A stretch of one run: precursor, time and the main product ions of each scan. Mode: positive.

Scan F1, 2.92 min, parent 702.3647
up to 10%	171.0783 183.1123 185.0927 187.0702 189.1212 302.1330 304.1485 314.1355 355.2032 367.1620 385.1659 397.2108 484.2868 485.2276 503.2575 567.2824 585.2855 622.0366 700.4203
10 to 30%	214.0886 284.1605 296.1277 402.2065 484.2409 485.2870 502.2486 699.4227 702.3643
over 30%	213.0849 284.1240 401.2026

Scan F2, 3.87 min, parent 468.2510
up to 10%	110.0698 120.0818 286.1604 468.2533
10 to 30%	285.1608 343.1664 345.1775
over 30%	344.1723

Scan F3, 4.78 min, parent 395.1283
up to 10%	105.0693 133.0992 145.1024 146.1042 148.1223 161.1306 162.1365 191.0367 238.0307 321.1264 338.2539 356.2695
10 to 30%	190.0328 237.0428 349.1219
over 30%	236.0375

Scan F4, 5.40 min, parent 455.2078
up to 10%	180.0798 192.0741 206.0827 208.0934 224.1281 229.0739 235.0956 263.1544 271.1346 291.1485 301.1501 306.1652 307.2452 346.1531 349.1181 357.2811 364.1304 365.1198 382.1449 392.1473 401.1960 415.1989 430.2059
10 to 30%	178.0752 179.0839 285.1357 328.1516
over 30%	207.0910 300.1464

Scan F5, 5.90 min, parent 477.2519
up to 10%	357.2812 395.2278 414.2435 451.2556 468.2674
10 to 30%	413.2353 432.2503 467.2669
over 30%	431.2484 449.2571 450.2609

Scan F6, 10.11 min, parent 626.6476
up to 10%	269.9363 290.9252 331.9526 351.9574 394.9757 416.9712 476.9934 477.9930 478.9879 542.0139
10 to 30%	190.9020 541.0105 625.0406
over 30%	623.0327 624.0331

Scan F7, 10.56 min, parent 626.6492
up to 10%	190.9006 331.9557 393.9705 414.9732 416.9778 455.9835 476.9964 477.9955 478.9894 479.9925 540.0024 542.0037 559.0204 560.0137 622.0306 625.0361
10 to 30%	541.0099
over 30%	623.0306 624.0329

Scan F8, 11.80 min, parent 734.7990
up to 10%	294.9408 362.9226 430.9135
10 to 30%	90.9754
over 30%	158.9635 226.9498

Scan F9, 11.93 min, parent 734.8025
up to 10%	156.9879 294.9413
10 to 30%	90.9752 362.9240
over 30%	158.9644 226.9518

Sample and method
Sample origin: Homo sapiens
Mass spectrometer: impact
Sample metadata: clinical group: Crohn's disease; material: feces; treatment: surgery (ileocolonic resection or colectomy)
Study: SEED Grants - IBD Fecal
